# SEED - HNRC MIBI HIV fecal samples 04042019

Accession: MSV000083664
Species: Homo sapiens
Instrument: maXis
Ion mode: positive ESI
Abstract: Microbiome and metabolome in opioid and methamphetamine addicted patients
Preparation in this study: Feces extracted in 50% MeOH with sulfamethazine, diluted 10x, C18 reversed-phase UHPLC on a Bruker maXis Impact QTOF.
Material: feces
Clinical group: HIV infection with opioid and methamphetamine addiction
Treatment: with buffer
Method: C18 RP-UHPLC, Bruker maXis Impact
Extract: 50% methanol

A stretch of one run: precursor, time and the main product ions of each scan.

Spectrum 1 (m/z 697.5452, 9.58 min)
697.5458 Th / 10000
323.2603 Th / 1005
695.5325 Th / 215
397.2773 Th / 211
227.1998 Th / 165
324.2546 Th / 132
321.2391 Th / 123
656.5139 Th / 119
339.2528 Th / 109
625.4124 Th / 82
308.3079 Th / 64
694.5070 Th / 61
414.3050 Th / 57
626.4384 Th / 56

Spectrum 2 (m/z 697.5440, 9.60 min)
697.5438 Th / 10000
695.5288 Th / 4043
323.2599 Th / 1422
321.2428 Th / 1159
414.3004 Th / 564
322.2491 Th / 347
397.2751 Th / 270
324.2626 Th / 244
339.2528 Th / 223
625.4239 Th / 177
695.4433 Th / 173
340.2776 Th / 154
158.0797 Th / 144
201.1667 Th / 132

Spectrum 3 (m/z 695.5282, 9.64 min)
695.5276 Th / 10000
321.2433 Th / 2283
625.4240 Th / 1159
322.2460 Th / 735
693.4535 Th / 568
323.2589 Th / 521
358.2861 Th / 434
414.3039 Th / 419
626.4335 Th / 417
357.2851 Th / 410
310.3232 Th / 363
693.5035 Th / 255
340.2693 Th / 252
339.2585 Th / 217

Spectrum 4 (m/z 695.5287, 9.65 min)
695.5294 Th / 10000
321.2439 Th / 3083
323.2600 Th / 1920
322.2486 Th / 1729
625.4221 Th / 1554
626.4219 Th / 717
357.2788 Th / 685
268.3059 Th / 466
693.5201 Th / 430
264.2767 Th / 406
524.5137 Th / 378
107.0873 Th / 355
358.2827 Th / 355
693.4164 Th / 351

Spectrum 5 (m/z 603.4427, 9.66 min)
603.4387 Th / 10000
324.2072 Th / 7764
267.1346 Th / 3313
601.4229 Th / 2361
325.2138 Th / 2344
131.0069 Th / 883
323.1931 Th / 498
356.1958 Th / 498
116.9958 Th / 453

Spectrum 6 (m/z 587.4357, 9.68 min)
587.4344 Th / 10000
558.0224 Th / 172
475.3078 Th / 152
236.1794 Th / 76
184.8921 Th / 60

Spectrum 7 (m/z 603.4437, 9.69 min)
324.2054 Th / 10000
603.4424 Th / 8638
267.1372 Th / 4175
601.4290 Th / 3760
325.2086 Th / 1740
268.1430 Th / 1010
356.1922 Th / 964
131.0068 Th / 685
281.1573 Th / 627
253.1192 Th / 570
601.5404 Th / 513
254.1272 Th / 502
187.0738 Th / 473

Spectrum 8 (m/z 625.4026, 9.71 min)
622.0349 Th / 10000
623.0375 Th / 2603
625.3984 Th / 1697
540.0123 Th / 1189
477.9945 Th / 436
558.0209 Th / 347
393.9734 Th / 304

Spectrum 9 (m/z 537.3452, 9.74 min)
537.3453 Th / 10000
282.2828 Th / 1055
281.2978 Th / 240
299.3089 Th / 221
227.2059 Th / 206
499.2778 Th / 132

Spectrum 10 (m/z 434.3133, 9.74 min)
434.3128 Th / 10000
193.0855 Th / 286

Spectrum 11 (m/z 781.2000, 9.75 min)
781.1961 Th / 10000
310.3253 Th / 2242
357.0710 Th / 1672
625.4230 Th / 1265
268.3025 Th / 1118
356.0715 Th / 989
299.0646 Th / 819
355.0733 Th / 815
361.0282 Th / 762
431.0959 Th / 679
281.0522 Th / 627
359.0305 Th / 585
223.0630 Th / 544
277.2217 Th / 494

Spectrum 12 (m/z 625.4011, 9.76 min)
622.0351 Th / 10000
623.0374 Th / 2472
625.3994 Th / 1766
540.0115 Th / 1429
477.9936 Th / 479
558.0205 Th / 359
393.9731 Th / 351
455.9913 Th / 346
475.9978 Th / 335

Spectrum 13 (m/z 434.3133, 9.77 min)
434.3138 Th / 10000
184.8905 Th / 756

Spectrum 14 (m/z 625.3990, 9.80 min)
622.0344 Th / 10000
623.0385 Th / 2571
625.3975 Th / 2041
540.0104 Th / 1247
477.9928 Th / 519
558.0204 Th / 411
475.9990 Th / 337
455.9902 Th / 302

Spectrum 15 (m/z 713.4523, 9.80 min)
713.4510 Th / 10000
710.5436 Th / 1414
454.2929 Th / 1295
711.5386 Th / 1078
414.3012 Th / 894
321.2615 Th / 356
455.3021 Th / 324
429.3381 Th / 289
229.1967 Th / 266
339.2751 Th / 261
711.1694 Th / 258
216.9267 Th / 254
710.4731 Th / 242
306.2851 Th / 224

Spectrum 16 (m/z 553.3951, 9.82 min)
313.1828 Th / 10000
553.3923 Th / 4929
550.6337 Th / 3184
314.1846 Th / 1956
551.6387 Th / 1342
315.1815 Th / 742
263.1984 Th / 320

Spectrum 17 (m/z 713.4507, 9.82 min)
713.4503 Th / 10000
414.3053 Th / 1359
710.5367 Th / 1168
454.2929 Th / 1160
711.5433 Th / 686
415.3126 Th / 493
339.2752 Th / 489
679.4823 Th / 274
206.8954 Th / 215
321.2584 Th / 215
215.1817 Th / 212
657.5017 Th / 212

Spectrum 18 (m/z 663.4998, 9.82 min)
663.4965 Th / 10000
421.2731 Th / 1153
576.4662 Th / 1141
645.4927 Th / 360
334.2382 Th / 333
577.4698 Th / 317
625.4180 Th / 312
128.0322 Th / 253
422.2673 Th / 227
660.5254 Th / 222
661.5132 Th / 176
627.4424 Th / 166
629.4852 Th / 138
284.8161 Th / 133

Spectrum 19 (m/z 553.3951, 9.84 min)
313.1829 Th / 10000
553.3947 Th / 4429
314.1852 Th / 1796
550.6340 Th / 1691
551.6385 Th / 666
263.2000 Th / 565
315.1848 Th / 391
312.1782 Th / 303

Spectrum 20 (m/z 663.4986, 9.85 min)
663.4994 Th / 10000
421.2703 Th / 1179
576.4682 Th / 1136
577.4709 Th / 541
625.4116 Th / 429
627.4370 Th / 284
645.4795 Th / 280
277.2172 Th / 261
133.0846 Th / 205
576.4059 Th / 186
177.1125 Th / 182
403.2623 Th / 178
343.2385 Th / 162

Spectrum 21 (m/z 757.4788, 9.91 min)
757.4789 Th / 10000
723.5097 Th / 268

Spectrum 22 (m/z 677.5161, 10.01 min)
677.5135 Th / 10000
435.2845 Th / 1198
590.4810 Th / 729
536.5472 Th / 380
591.4966 Th / 377
436.2931 Th / 350
537.5447 Th / 329
659.5113 Th / 306
417.2796 Th / 196
348.2530 Th / 185
675.4557 Th / 134
572.4687 Th / 128
660.5062 Th / 124
544.4835 Th / 121

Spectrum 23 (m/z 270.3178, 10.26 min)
270.3189 Th / 10000
186.2220 Th / 3679
254.2505 Th / 1044
187.2251 Th / 589
184.2047 Th / 531

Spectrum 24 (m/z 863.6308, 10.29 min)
863.6286 Th / 10000
284.2697 Th / 285
698.5564 Th / 282
697.5507 Th / 239
283.2565 Th / 184
400.7368 Th / 141
310.3327 Th / 131

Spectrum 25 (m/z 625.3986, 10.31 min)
622.0350 Th / 10000
625.3976 Th / 3320
623.0370 Th / 2517
540.0104 Th / 1350
477.9906 Th / 492
558.0228 Th / 481
393.9727 Th / 363
475.9987 Th / 321

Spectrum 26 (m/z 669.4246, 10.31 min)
669.4254 Th / 10000
284.8150 Th / 95
666.6185 Th / 95

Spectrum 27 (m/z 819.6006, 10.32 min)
819.6027 Th / 10000
699.5018 Th / 336
700.5038 Th / 283
283.2633 Th / 219
677.5090 Th / 192
816.6174 Th / 144
651.5000 Th / 126
759.4573 Th / 115
162.9060 Th / 105
284.2628 Th / 95
757.4531 Th / 93
653.5098 Th / 77
285.2734 Th / 76
817.4268 Th / 74

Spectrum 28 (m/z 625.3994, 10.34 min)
622.0345 Th / 10000
625.3974 Th / 4248
623.0370 Th / 2197
540.0113 Th / 1203
477.9928 Th / 516
393.9736 Th / 420
558.0211 Th / 378
475.9980 Th / 356
541.0136 Th / 352

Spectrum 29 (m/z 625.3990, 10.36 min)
622.0345 Th / 10000
625.3980 Th / 4509
623.0375 Th / 2529
540.0103 Th / 1154
477.9931 Th / 533
558.0220 Th / 450
475.9981 Th / 343
455.9888 Th / 312

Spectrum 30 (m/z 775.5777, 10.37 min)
775.5764 Th / 10000
355.0733 Th / 119
772.6010 Th / 106
284.2696 Th / 86
283.2650 Th / 81
216.9238 Th / 78
773.5920 Th / 77
285.2701 Th / 70
704.5352 Th / 66
703.5308 Th / 59
